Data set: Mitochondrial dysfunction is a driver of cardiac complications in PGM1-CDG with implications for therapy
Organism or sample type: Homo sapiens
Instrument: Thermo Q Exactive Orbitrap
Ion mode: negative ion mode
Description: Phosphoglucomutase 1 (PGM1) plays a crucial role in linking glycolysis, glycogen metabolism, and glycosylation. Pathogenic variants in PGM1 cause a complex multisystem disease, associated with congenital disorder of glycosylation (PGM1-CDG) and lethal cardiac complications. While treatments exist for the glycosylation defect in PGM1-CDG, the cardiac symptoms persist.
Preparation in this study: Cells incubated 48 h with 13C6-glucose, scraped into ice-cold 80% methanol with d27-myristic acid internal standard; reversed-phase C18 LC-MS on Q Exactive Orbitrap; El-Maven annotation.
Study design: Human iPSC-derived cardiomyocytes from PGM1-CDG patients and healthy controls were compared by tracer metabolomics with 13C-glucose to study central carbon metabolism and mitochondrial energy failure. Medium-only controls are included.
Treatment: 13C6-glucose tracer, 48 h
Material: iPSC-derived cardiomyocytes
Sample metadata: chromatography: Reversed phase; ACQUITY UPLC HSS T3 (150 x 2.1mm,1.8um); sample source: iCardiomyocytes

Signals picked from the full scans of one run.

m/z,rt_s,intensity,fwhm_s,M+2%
87.045,945,1.9e7,2,-
87.045,947,2.0e7,5,-
115.921,949,2.3e7,3,-
191.020,958,1.5e8,21,1
87.045,958,1.9e7,6,-
141.017,958,1.6e7,51,-
115.921,959,2.3e7,3,-
87.045,961,1.8e7,3,-
87.045,964,1.8e7,3,-
115.921,965,2.2e7,3,-
115.921,968,2.4e7,4,-
116.929,973,1.7e7,9,-
87.045,977,1.9e7,5,-
87.045,984,1.8e7,5,-
115.921,986,2.8e7,20,-
115.921,991,3.0e7,8,-
116.929,991,1.9e7,15,-
212.075,991,1.7e7,94,-
159.103,1000,3.9e7,3,-
115.921,1001,3.0e7,6,-
87.045,1001,2.0e7,4,-
87.045,1004,1.8e7,2,-
116.929,1004,1.7e7,2,-
116.929,1006,1.9e7,6,-
87.045,1013,1.9e7,4,-
115.921,1015,3.2e7,44,-
116.929,1015,1.9e7,5,-
115.921,1016,3.2e7,2,-
87.045,1016,2.0e7,4,-
159.103,1017,5.2e7,7,-
159.103,1020,5.9e7,15,1
87.045,1022,1.9e7,8,-
129.056,1028,2.4e7,4,-
116.929,1031,1.8e7,6,-
87.045,1031,1.8e7,6,-
129.056,1032,4.0e7,8,-
87.045,1033,1.8e7,2,-
116.929,1033,1.7e7,3,-
87.045,1035,1.8e7,4,-
129.056,1036,5.1e7,5,-
159.103,1038,2.0e7,2,-
87.045,1039,1.8e7,6,-
129.056,1039,5.5e7,5,-
159.103,1039,1.8e7,3,-
129.056,1043,5.5e7,13,-
87.045,1049,1.6e7,4,-
87.045,1050,1.7e7,6,-
87.045,1053,1.8e7,6,-
116.929,1054,1.8e7,9,-
87.045,1059,1.7e7,3,-
212.075,1059,1.7e7,32,-
87.045,1062,1.7e7,2,-
87.045,1063,1.7e7,5,-
303.083,1064,2.0e7,19,1
87.045,1067,1.8e7,2,-
129.056,1067,1.8e7,3,-
87.045,1069,1.7e7,4,-
115.921,1069,2.8e7,4,-
129.056,1069,2.3e7,4,-
116.929,1069,1.7e7,6,-
129.056,1072,2.8e7,3,-
115.921,1074,2.7e7,11,-
129.056,1076,3.4e7,2,-
129.056,1077,4.3e7,4,-
129.056,1078,4.0e7,2,-
129.056,1081,5.0e7,5,1
115.921,1082,2.7e7,8,-
129.056,1084,5.0e7,14,-
87.045,1087,1.8e7,8,-
115.921,1095,2.7e7,6,-
116.929,1095,1.6e7,11,-
115.921,1100,2.7e7,19,-
87.045,1108,1.7e7,5,-
115.921,1115,2.2e7,2,-
115.921,1123,2.7e7,8,-
141.017,1123,2.0e7,4,-
115.921,1128,2.5e7,2,-
141.017,1130,1.8e7,3,-
115.921,1134,2.4e7,6,-
115.921,1137,2.7e7,3,-
87.045,1137,1.8e7,19,-
87.045,1141,1.8e7,4,-
115.921,1142,3.5e7,8,-
141.017,1142,3.3e7,4,-
87.045,1145,1.8e7,2,-
116.929,1148,2.0e7,2,-
116.929,1150,2.3e7,3,-
87.045,1150,1.8e7,8,-
116.929,1152,2.1e7,2,-
141.017,1153,4.8e7,18,-
87.045,1153,1.9e7,8,-
116.929,1155,2.2e7,3,-
320.062,1158,4.8e7,23,2
115.921,1160,4.0e7,4,-
116.929,1162,2.5e7,8,-
87.045,1162,1.9e7,6,-
130.944,1162,1.8e7,4,-
115.921,1164,4.4e7,7,1
87.045,1165,2.0e7,5,-
141.017,1165,5.1e7,13,-
116.929,1165,2.6e7,6,-
130.944,1165,2.0e7,15,-
116.929,1169,2.6e7,3,-
116.929,1173,2.2e7,3,-
141.017,1175,4.2e7,5,-
115.921,1175,3.9e7,3,-
87.045,1175,2.0e7,4,-
115.921,1177,4.4e7,7,-
87.045,1182,1.9e7,3,-
130.944,1182,1.7e7,8,-
141.017,1185,3.7e7,7,-
87.045,1185,2.0e7,11,-
87.045,1189,2.1e7,6,-
130.944,1189,1.8e7,9,-
116.929,1190,2.4e7,8,-
141.017,1191,3.4e7,3,-
115.921,1198,4.4e7,19,-
116.929,1198,2.5e7,7,-
130.944,1198,1.7e7,2,-
212.075,1198,1.6e7,8,-
130.944,1205,1.7e7,16,-
141.092,1208,1.8e7,4,-
141.092,1209,1.8e7,2,-
116.929,1211,2.1e7,10,-
141.017,1212,3.0e7,2,-
130.944,1213,1.7e7,8,-
141.017,1215,2.8e7,3,-
141.092,1215,1.9e7,3,-
87.045,1219,2.2e7,16,-
141.092,1219,2.0e7,3,-
115.921,1220,3.9e7,10,-
116.929,1220,2.0e7,5,-
130.944,1220,1.8e7,3,-
141.092,1224,2.1e7,7,-
116.929,1227,1.8e7,3,-
115.921,1228,3.7e7,5,-
116.929,1228,2.0e7,7,-
130.944,1228,1.7e7,14,-
141.017,1229,2.6e7,10,-
115.921,1230,3.4e7,3,-
141.092,1230,2.1e7,7,-
116.929,1233,1.8e7,6,-
141.092,1237,2.0e7,3,-
159.103,1237,1.8e7,3,-
116.929,1238,1.8e7,4,-
115.921,1239,3.3e7,5,-
159.103,1241,3.8e7,4,-
116.929,1241,1.6e7,2,-
141.017,1241,2.0e7,3,-
141.092,1242,1.8e7,5,-
159.103,1243,5.9e7,2,-
141.017,1244,1.8e7,17,-
141.092,1244,1.7e7,3,-
159.103,1246,1.1e8,3,-
505.989,1248,5.9e7,20,-
159.103,1251,1.4e8,5,-
212.075,1251,1.6e7,9,-
87.045,1253,2.5e7,3,-
115.921,1255,2.0e7,3,-
87.045,1256,2.5e7,32,-
159.103,1256,1.8e8,7,1
212.075,1257,1.6e7,4,-
87.045,1259,2.5e7,3,-
159.103,1261,1.3e8,3,-
212.075,1262,1.7e7,10,-
159.103,1263,9.9e7,5,-
159.103,1267,7.1e7,4,-
115.921,1273,2.2e7,2,-
87.045,1275,2.1e7,3,-
87.045,1279,2.0e7,2,-
212.075,1284,1.7e7,12,-
212.075,1286,1.7e7,9,-
87.045,1287,2.2e7,5,-
157.087,1290,1.6e7,16,1
87.045,1298,2.0e7,3,-
115.921,1299,2.3e7,2,-
212.075,1301,1.8e7,21,-
159.103,1302,2.5e7,9,-
115.921,1305,2.7e7,3,-
159.103,1306,2.4e7,6,-
141.017,1306,2.3e7,6,-
115.921,1313,2.9e7,4,-
159.103,1313,2.2e7,9,-
87.045,1313,2.2e7,25,-
212.129,1316,5.5e7,16,1
212.075,1317,1.8e7,4,-
156.103,1319,1.9e7,3,-
288.181,1322,3.2e7,16,1
156.103,1322,2.2e7,8,-
115.921,1324,2.9e7,4,-
159.103,1324,2.1e7,11,-
159.103,1331,2.0e7,3,-
141.017,1336,2.4e7,36,-
159.103,1336,2.1e7,9,-
87.045,1338,2.0e7,3,-
300.254,1342,6.0e7,19,1
115.921,1347,2.7e7,3,-
159.103,1350,2.1e7,6,-
141.017,1358,2.3e7,24,-
212.075,1358,2.0e7,36,-
226.145,1358,1.8e7,10,-
159.103,1359,1.9e7,9,-
87.045,1367,2.2e7,21,-
141.017,1375,2.3e7,10,-
141.092,1376,1.8e7,3,-
228.124,1381,2.6e7,13,-
196.134,1381,2.1e7,19,-
141.017,1382,2.1e7,5,-
87.045,1383,2.2e7,9,-
212.129,1383,1.5e8,13,-
212.075,1383,2.1e7,27,-
115.921,1384,3.3e7,11,-
213.133,1385,1.8e7,13,-
141.017,1387,2.0e7,5,-
333.091,1388,3.2e7,10,4
226.145,1389,4.7e7,3,-
141.017,1392,2.0e7,6,-
115.921,1394,3.6e7,9,-
226.145,1394,4.2e8,3,-
226.145,1397,5.2e8,5,1
254.140,1397,2.4e7,14,1
87.045,1397,2.0e7,5,-
453.297,1397,1.8e7,10,4
128.108,1397,3.0e7,5,-
130.944,1397,1.8e7,19,-
87.045,1398,2.2e7,7,-
87.045,1410,2.0e7,6,-
87.045,1413,2.1e7,2,-
211.134,1416,2.8e7,17,1
87.045,1417,1.9e7,2,-
87.045,1419,2.0e7,7,-
266.176,1424,1.9e7,14,1
156.103,1426,1.9e7,16,-
288.181,1427,2.0e7,17,-
141.017,1430,2.3e7,4,-
300.254,1435,3.4e7,16,-
87.045,1436,2.1e7,10,-
141.017,1440,2.5e7,10,-
242.140,1444,2.3e8,13,1
115.921,1444,3.4e7,43,-
284.259,1448,4.7e7,12,1
212.075,1448,2.4e7,66,-
141.092,1448,2.1e7,6,-
87.045,1448,2.0e7,5,-
141.017,1450,2.5e7,7,-
87.045,1450,2.0e7,6,-
130.944,1453,1.7e7,4,-
141.017,1453,2.4e7,7,-
73.029,1456,3.2e7,2,-
226.145,1457,6.8e8,3,-
210.150,1457,4.2e7,5,-
73.029,1457,4.0e7,2,-
115.921,1457,3.4e7,14,-
170.119,1457,3.2e7,3,-
170.119,1459,5.8e7,3,-
130.944,1459,2.0e7,9,-
226.145,1460,1.3e9,7,1
453.297,1460,2.7e8,13,4
73.029,1461,1.1e8,2,-
475.279,1461,4.0e7,14,4
73.029,1461,2.2e7,3,-
73.030,1462,1.0e8,10,-
115.921,1464,3.3e7,2,-
130.944,1465,2.0e7,9,4
437.302,1466,3.8e7,12,4
210.150,1467,4.4e8,19,1
115.921,1472,3.4e7,2,-
87.045,1473,1.9e7,3,-
73.030,1474,5.0e7,9,-
115.921,1474,3.5e7,9,-
130.944,1474,1.9e7,15,-
284.259,1475,1.8e7,18,-
115.921,1478,3.3e7,2,-
87.045,1478,2.1e7,5,-
156.103,1479,3.1e7,3,-
115.921,1481,3.6e7,3,-
87.045,1481,2.1e7,15,-
115.921,1482,3.4e7,3,-
141.017,1482,2.1e7,15,-
156.103,1482,6.1e7,3,-
115.921,1486,3.3e7,5,-
156.103,1487,6.7e7,5,-
212.075,1490,2.5e7,33,-
141.017,1490,2.2e7,3,-
156.103,1492,7.7e7,7,-
141.017,1493,2.2e7,2,-
156.103,1494,8.3e7,3,-
115.921,1494,4.6e7,33,-
311.197,1494,1.9e7,12,-
141.017,1494,2.3e7,6,-
130.944,1494,2.1e7,10,-
298.202,1495,2.7e7,14,-
141.092,1502,2.2e7,3,-
141.092,1505,5.6e7,2,-
280.191,1505,5.1e7,17,2
130.944,1505,2.1e7,14,-
141.092,1507,8.1e7,9,-
87.045,1507,2.1e7,7,-
141.017,1516,2.1e7,9,-
212.075,1518,2.8e7,32,-
156.103,1518,2.4e7,6,-
87.045,1518,2.0e7,13,-
141.017,1518,2.4e7,6,-
115.921,1521,1.9e7,5,-
87.045,1521,2.2e7,5,-
156.103,1524,2.1e7,35,-
87.045,1524,2.9e7,2,-
240.160,1526,1.2e8,11,1
87.045,1526,3.4e7,21,-
212.075,1532,2.7e7,10,-
342.228,1534,2.6e7,15,2
141.017,1536,2.2e7,5,-
115.921,1537,2.5e7,6,-
141.017,1537,2.4e7,7,-
141.017,1542,2.3e7,7,-
282.207,1546,3.0e7,26,-
141.017,1547,2.4e7,3,-
141.017,1550,2.3e7,12,-
115.921,1562,3.6e7,7,-
224.166,1567,7.3e7,14,1
385.270,1567,3.0e7,12,2
141.017,1567,2.3e7,5,-
141.017,1571,2.3e7,4,-
198.186,1577,3.5e7,11,-
115.921,1578,3.4e7,13,-
130.944,1578,1.8e7,29,-
141.017,1579,2.2e7,6,-
293.176,1579,4.8e7,12,2
115.921,1582,3.2e7,2,-
343.259,1585,1.9e7,17,-
115.921,1587,3.8e7,14,-
87.045,1587,2.1e7,11,-
141.017,1590,2.2e7,11,-
399.323,1591,2.0e7,17,-
141.017,1596,2.2e7,6,-
87.045,1596,2.0e7,18,-
280.191,1597,4.3e7,17,-
353.244,1597,2.1e7,10,2
348.265,1600,4.3e7,13,2
212.075,1600,3.1e7,73,-
141.017,1605,2.2e7,5,-
115.921,1607,3.0e7,3,-
341.244,1607,2.5e7,14,1
212.075,1608,3.0e7,5,-
265.228,1614,3.7e7,15,1
115.921,1616,3.8e7,14,-
87.045,1616,2.1e7,4,-
130.944,1616,1.9e7,61,-
212.075,1617,3.4e7,8,-
141.017,1617,2.0e7,41,-
268.192,1620,1.7e7,17,1
87.045,1620,2.2e7,3,-
367.260,1621,2.4e8,11,2
87.045,1621,2.2e7,22,-
212.075,1624,3.2e7,7,-
115.921,1624,3.1e7,4,-
157.123,1625,1.6e7,13,-
115.921,1627,3.5e7,6,-
326.306,1632,1.0e8,11,2
280.191,1633,2.0e7,20,1
115.921,1635,3.4e7,11,-
399.323,1637,3.7e7,16,2
212.075,1638,3.4e7,24,-
115.921,1640,3.2e7,2,-
87.045,1641,2.0e7,8,-
115.921,1641,3.9e7,5,-
342.228,1642,3.1e7,14,2
230.176,1645,3.1e7,11,-
130.944,1651,1.8e7,11,-
212.075,1656,3.5e7,9,-
115.921,1658,3.2e7,13,-
141.017,1659,1.8e7,66,-
130.944,1662,1.7e7,27,-
115.921,1663,3.0e7,7,-
326.306,1664,4.4e7,13,2
282.207,1665,9.5e7,10,1
87.045,1666,2.2e7,32,-
312.218,1666,1.7e7,17,1
115.921,1670,2.8e7,2,-
115.921,1673,3.1e7,9,-
115.921,1678,3.0e7,5,-
212.075,1683,3.7e7,27,-
115.921,1683,2.9e7,2,-
87.045,1685,2.0e7,7,-
87.045,1688,2.0e7,6,-
115.921,1689,2.8e7,3,-
342.228,1691,7.7e7,11,2
282.207,1692,1.7e8,11,1
115.921,1692,3.0e7,4,-
142.124,1692,2.5e7,12,-
130.944,1692,1.7e7,5,-
212.075,1695,3.8e7,13,-
284.223,1696,2.9e7,16,1
344.243,1696,2.0e7,17,2
212.075,1700,4.0e7,26,-
115.921,1700,3.0e7,8,-
87.045,1700,2.0e7,22,-
115.921,1703,2.9e7,7,-
115.921,1704,2.6e7,2,-
326.233,1713,1.4e8,14,2
